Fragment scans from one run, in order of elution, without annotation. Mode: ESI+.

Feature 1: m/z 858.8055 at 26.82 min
843.6851 38
842.6577 43
841.6555 100
797.5926 2
753.3837 2
591.3936 7
441.3300 3
397.4089 3
383.4549 3
353.2025 5
339.2543 4
309.2133 5
265.2426 4
221.1812 4

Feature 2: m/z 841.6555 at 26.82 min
797.6843 87
753.6723 56
709.5289 25
591.4590 100
485.4203 38
441.4155 30
397.3690 51
383.3761 58
353.3106 53
339.3649 46
309.3010 45
265.2482 39
221.2340 25
177.0976 44

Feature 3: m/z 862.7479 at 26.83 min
846.6917 3
845.7043 11
844.6476 43
843.6469 100
799.6145 3
591.5057 5
397.3156 3
385.2733 6
353.2550 3
341.3602 4
309.3409 3
265.1274 4

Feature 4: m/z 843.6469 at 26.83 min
799.5431 56
755.6300 48
591.3799 86
579.6154 19
441.2437 21
397.3271 35
386.2326 21
385.2019 100
353.2418 38
341.3424 73
309.3494 47
265.2150 54
221.2410 29
177.2106 33

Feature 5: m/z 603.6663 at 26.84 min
547.6182 13
530.7214 19
529.6589 20
511.6931 10
339.2230 9
321.3036 8
279.3343 100
252.3121 15
247.2370 5
237.2079 11
187.1390 6
149.1904 22
137.1178 12
121.1570 13

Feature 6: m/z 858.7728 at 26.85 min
843.7078 13
842.6004 43
841.6084 100
797.6951 3
753.5717 2
591.6052 5
441.3261 3
397.2484 3
383.3447 4
353.2960 3
339.3051 4
309.1810 3
265.2432 3
221.2655 3

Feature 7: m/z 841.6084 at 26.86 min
797.6777 61
754.5814 20
753.5324 57
591.4915 100
485.3994 20
441.3687 34
397.3998 42
383.3483 50
353.2700 36
339.3986 55
309.1923 46
265.0781 32
221.2020 33
177.1711 45

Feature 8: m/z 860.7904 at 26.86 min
844.6367 24
843.6155 64
842.6313 43
841.5925 100
753.6172 2
591.4727 7
441.3275 3
397.3304 3
383.2740 4
353.3566 5
309.2886 5
265.1595 6
221.2511 4
177.1650 3

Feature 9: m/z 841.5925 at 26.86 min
797.6434 66
753.5142 65
709.7526 25
665.6218 21
603.6342 22
591.4991 100
485.4388 26
441.4316 33
397.2990 39
383.1325 56
353.3284 43
309.3442 40
265.2486 38
221.1817 31

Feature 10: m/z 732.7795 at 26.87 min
717.5399 3
716.5377 34
715.5538 100
627.5717 2
592.6935 5
591.6649 19
590.5933 42
589.6624 97
547.4692 6
353.3591 2
301.2983 3
265.2384 3
221.1943 3
177.1838 2

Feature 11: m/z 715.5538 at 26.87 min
697.2358 28
671.5672 79
627.5955 45
547.4454 100
485.4910 26
451.4635 29
441.3034 23
397.3697 32
353.3317 53
309.2015 64
301.1560 61
265.2668 55
221.2569 30
177.1539 61

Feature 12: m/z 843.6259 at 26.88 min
800.6747 26
799.5927 72
755.5805 40
623.6621 22
591.4775 73
441.3514 39
397.3648 28
385.4130 100
353.3127 41
341.3611 85
309.2408 63
265.1335 48
221.2465 33
177.1833 27

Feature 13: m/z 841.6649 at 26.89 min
798.7051 33
797.7007 86
753.5488 88
709.5452 34
592.4654 39
591.4361 100
441.4855 35
397.3515 56
383.2910 74
353.2795 43
339.2664 75
309.2292 74
265.2176 60
177.1251 34

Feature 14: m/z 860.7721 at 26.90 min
844.6299 12
843.6745 38
842.6678 45
841.6721 100
753.6092 3
591.4683 6
397.3737 4
383.3110 4
353.2336 4
339.3578 3
309.2991 5
265.3056 4
221.1118 3
177.2084 2

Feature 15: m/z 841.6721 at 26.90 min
798.6498 24
797.5300 41
754.5667 24
753.5035 58
621.5818 25
591.4819 100
397.3024 41
383.2112 46
353.2197 29
339.2665 58
309.2275 41
265.2958 43
221.1456 29
177.1529 35

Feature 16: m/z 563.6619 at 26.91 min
561.5954 25
507.3820 5
490.5057 10
489.5627 17
471.5060 7
323.1985 4
313.3712 24
251.2580 100
234.2258 5
221.2270 8
163.1413 10
139.1639 8
123.0198 22
121.1515 25

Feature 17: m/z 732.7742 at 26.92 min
717.6589 3
716.5871 37
715.5596 100
627.5131 2
592.6264 2
591.6132 9
590.6320 28
589.6577 62
547.4407 5
353.3264 3
309.2561 2
301.3513 4
265.3104 3
177.1711 2

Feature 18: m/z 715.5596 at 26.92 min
672.4372 16
671.5270 62
627.5120 62
547.3699 100
451.5032 16
441.3870 15
397.3763 31
353.3241 35
309.2425 47
301.2056 74
265.1855 40
257.3211 64
221.2068 32
177.1189 52

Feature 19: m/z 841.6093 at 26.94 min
798.7509 30
797.6666 67
753.4630 59
592.3953 32
591.4191 100
441.3407 38
397.3407 36
383.2920 74
353.2831 63
339.3788 80
309.3194 46
265.2792 58
221.2005 43
177.1205 53

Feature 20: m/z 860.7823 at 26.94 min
844.7255 8
843.7032 26
842.6362 44
841.6517 100
797.6550 2
591.5055 5
441.3789 2
397.3677 3
383.2423 5
353.2970 5
339.3647 2
309.2762 4
265.3115 5
221.1085 3

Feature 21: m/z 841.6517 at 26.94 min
797.6658 62
754.5313 23
753.5211 34
592.4250 25
591.4542 100
441.4075 34
397.3549 27
383.2038 51
353.3480 33
339.3422 60
309.3164 58
265.2895 49
221.1667 28
177.1685 23

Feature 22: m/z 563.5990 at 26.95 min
561.7026 100
489.5986 19
240.1733 17
237.2570 23
234.1790 20
209.2633 9
179.2231 12
177.1516 23
165.1351 31
149.1493 63
137.1211 34
136.0744 11
135.1608 75
121.1053 47

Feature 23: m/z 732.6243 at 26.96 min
716.5018 35
715.5132 100
671.4733 2
591.6483 6
590.6135 18
589.5780 41
547.3389 5
397.4151 3
353.4249 2
309.2154 3
301.2730 4
265.2324 2
257.3065 3
177.1814 2

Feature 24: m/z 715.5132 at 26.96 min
671.6109 51
627.5865 55
583.5861 17
548.4573 15
547.3406 90
397.3670 22
353.2772 48
309.1863 51
301.2483 67
265.2342 40
257.2466 49
227.2093 100
221.1842 34
177.1852 46

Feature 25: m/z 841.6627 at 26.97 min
797.6495 56
753.7059 53
591.5535 100
577.5400 26
533.4459 27
485.3527 31
397.3588 36
383.3807 56
353.2911 55
339.3959 67
309.2977 52
265.1821 49
221.2394 47
177.2187 48

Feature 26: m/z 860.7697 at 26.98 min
844.6067 7
843.6418 20
842.6349 44
841.6863 100
591.3956 5
441.3204 3
397.3711 2
383.4203 3
353.3361 3
339.3434 4
309.1802 4
265.1417 4
221.1494 3
177.2027 2

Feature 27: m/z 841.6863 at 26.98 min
797.5818 61
754.7111 18
753.6043 62
591.4607 100
485.3307 18
441.4008 18
397.3388 20
383.3578 55
353.3032 37
339.3563 50
309.2978 40
265.2476 44
221.2166 29
177.1238 22

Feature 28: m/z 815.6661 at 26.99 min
771.5994 66
727.5748 63
595.5366 19
591.4515 100
551.5933 20
485.4011 27
441.3241 20
397.3983 37
357.2448 86
353.3209 41
309.2177 52
265.1959 49
221.1514 32
177.0431 27

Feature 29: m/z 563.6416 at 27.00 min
561.6579 100
507.4879 5
471.4984 6
323.2806 5
314.2693 3
307.3163 57
295.3301 5
165.1425 10
150.9753 26
149.1894 42
145.0918 3
139.1396 6
127.1217 4
125.1296 9

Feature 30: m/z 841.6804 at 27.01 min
797.5887 55
753.6215 56
709.7150 23
592.5527 21
591.4922 100
441.3664 22
397.2364 39
383.3141 54
353.2523 47
339.3312 51
309.3198 60
265.2281 47
221.0849 51
177.1670 27

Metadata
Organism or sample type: Natrarchaeobius haloalkaliphilus
MS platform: LTQ XL
Preparation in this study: Freeze-dried biomass extracted by modified Bligh-Dyer, redissolved in hexane:isopropanol:water, analysed by normal-phase HPLC-ion trap MS (LTQ XL).
Setting: hypersaline lake isolate
Material: archaeal biomass lipid extract
Project: Lipidome of archaea From Hypersaline Lakes2
Keywords: amylolytic natronoarchaea, sulfur-respiring haloarchaea, hypersaline lakes, lipids, archaea
